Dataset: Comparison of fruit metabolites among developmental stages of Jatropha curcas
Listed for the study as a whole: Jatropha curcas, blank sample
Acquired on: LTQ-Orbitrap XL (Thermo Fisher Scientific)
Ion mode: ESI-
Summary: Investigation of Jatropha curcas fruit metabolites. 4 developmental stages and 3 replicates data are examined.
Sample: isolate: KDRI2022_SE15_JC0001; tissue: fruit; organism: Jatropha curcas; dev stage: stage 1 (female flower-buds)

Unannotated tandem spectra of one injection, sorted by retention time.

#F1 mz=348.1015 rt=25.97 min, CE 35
304.0631 80
207.0627 100

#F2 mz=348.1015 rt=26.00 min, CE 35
304.0153 81
207.0339 100

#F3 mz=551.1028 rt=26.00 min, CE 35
343.0342 100

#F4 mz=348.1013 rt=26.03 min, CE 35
304.0645 81
207.0158 100

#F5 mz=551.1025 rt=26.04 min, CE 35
343.0543 100

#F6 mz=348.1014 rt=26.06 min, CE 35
304.0191 83
207.0693 100

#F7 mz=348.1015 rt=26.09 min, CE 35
304.0782 85
207.0210 100

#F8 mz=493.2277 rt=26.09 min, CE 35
447.1169 100

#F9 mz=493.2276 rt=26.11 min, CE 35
447.1353 100

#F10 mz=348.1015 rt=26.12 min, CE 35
304.0665 83
207.1393 100

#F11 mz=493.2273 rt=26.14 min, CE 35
447.1321 100

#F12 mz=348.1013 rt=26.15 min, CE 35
304.0845 85
207.0589 100

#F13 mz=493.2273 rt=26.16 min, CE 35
448.0289 100
403.9525 5

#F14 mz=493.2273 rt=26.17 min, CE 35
447.1508 100

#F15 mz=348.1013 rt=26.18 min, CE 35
304.1641 88
207.0423 100

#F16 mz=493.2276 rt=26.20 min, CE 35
447.1781 100

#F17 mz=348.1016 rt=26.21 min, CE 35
304.0325 83
207.0750 100

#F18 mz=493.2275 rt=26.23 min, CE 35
447.1590 100

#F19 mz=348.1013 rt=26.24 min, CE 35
304.1253 87
207.0813 100

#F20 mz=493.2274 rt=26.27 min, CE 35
447.0965 100

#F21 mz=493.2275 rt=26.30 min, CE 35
447.1245 100

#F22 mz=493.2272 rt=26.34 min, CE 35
449.3187 8
447.1334 100
367.3178 7

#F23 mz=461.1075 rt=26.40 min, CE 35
415.1691 8
400.9910 23
313.1562 66
253.0499 7
210.9678 27
193.0995 15
169.0127 100
151.1269 6

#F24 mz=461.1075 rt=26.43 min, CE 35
415.0197 8
401.1559 19
313.0913 73
295.1010 5
253.0898 6
211.1060 33
192.9557 13
168.9842 100
151.0660 5

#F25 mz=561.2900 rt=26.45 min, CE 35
498.9824 5
459.1750 33
417.2229 68
399.1445 100
253.1811 5

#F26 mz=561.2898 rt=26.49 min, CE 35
543.1012 5
517.0159 4
498.9388 6
459.0615 38
441.1523 5
423.0681 5
417.2422 88
399.1420 100
325.3237 7
253.1532 4

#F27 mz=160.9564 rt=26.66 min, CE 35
143.0130 20
131.0935 21
125.0015 100
113.1255 18
101.0406 14
99.0173 7
96.9471 5
89.0050 11
85.0995 11
59.0830 4

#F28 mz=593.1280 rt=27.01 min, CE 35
285.0325 100

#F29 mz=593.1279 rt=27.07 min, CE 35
285.0705 100

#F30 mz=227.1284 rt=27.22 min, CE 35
209.1294 100

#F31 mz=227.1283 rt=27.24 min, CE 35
209.1280 100

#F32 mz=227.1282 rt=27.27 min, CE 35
209.1544 100

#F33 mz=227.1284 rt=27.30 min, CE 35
209.1309 100

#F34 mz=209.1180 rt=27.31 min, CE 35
191.1614 58
181.2045 6
165.1254 100
163.1083 91
135.0914 16
125.0798 30
95.0891 19
83.0785 78
81.0800 15

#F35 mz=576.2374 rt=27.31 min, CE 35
348.0049 100
347.2993 20
304.1466 25
207.0943 40

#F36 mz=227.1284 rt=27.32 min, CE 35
209.1096 100

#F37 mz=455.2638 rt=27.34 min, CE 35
437.2659 9
227.1768 100
209.1983 62

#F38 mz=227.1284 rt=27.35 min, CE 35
209.1273 100

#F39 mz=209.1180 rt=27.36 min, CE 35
191.0901 59
181.0789 5
165.1223 100
163.0947 91
135.1522 15
125.0768 31
95.0627 19
83.0645 82
81.0237 15

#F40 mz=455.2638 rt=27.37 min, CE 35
437.1580 9
411.0137 6
303.2476 4
227.1398 100
209.1870 46

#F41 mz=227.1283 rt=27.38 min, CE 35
209.1356 100

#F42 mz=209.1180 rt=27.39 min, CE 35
191.0967 64
181.2178 8
165.1294 100
163.1140 99
135.1497 19
125.0584 36
95.0805 20
83.0329 94

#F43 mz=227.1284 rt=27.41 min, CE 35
209.1161 100

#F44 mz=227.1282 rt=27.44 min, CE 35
209.1238 100

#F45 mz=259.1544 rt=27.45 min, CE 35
227.1759 100

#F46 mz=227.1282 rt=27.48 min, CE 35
209.1358 100

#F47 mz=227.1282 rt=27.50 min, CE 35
209.0927 100

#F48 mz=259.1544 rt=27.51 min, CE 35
227.1361 100

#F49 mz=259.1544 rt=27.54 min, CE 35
227.1726 100

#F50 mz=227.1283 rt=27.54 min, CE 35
209.1250 100

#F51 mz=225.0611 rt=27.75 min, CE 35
207.0941 9
179.0980 100

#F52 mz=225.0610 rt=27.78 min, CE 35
207.1518 12
179.1337 100

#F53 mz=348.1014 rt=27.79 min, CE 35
304.1046 85
207.0899 100

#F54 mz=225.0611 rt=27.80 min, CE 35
207.0979 10
179.1001 100

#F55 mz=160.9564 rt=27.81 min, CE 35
143.0630 22
132.9830 13
131.1016 20
124.9650 100
117.0947 6
113.1433 12
101.0974 21
98.9984 10
97.0500 10
88.9212 6
72.9828 10

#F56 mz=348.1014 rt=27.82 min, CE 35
304.0479 82
207.0999 100

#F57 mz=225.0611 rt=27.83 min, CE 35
207.0575 11
179.1259 100

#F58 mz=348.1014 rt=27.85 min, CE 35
304.1129 84
207.0670 100

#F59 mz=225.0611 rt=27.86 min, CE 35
207.1545 7
179.1008 100

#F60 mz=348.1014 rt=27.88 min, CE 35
304.1597 88
207.0715 100
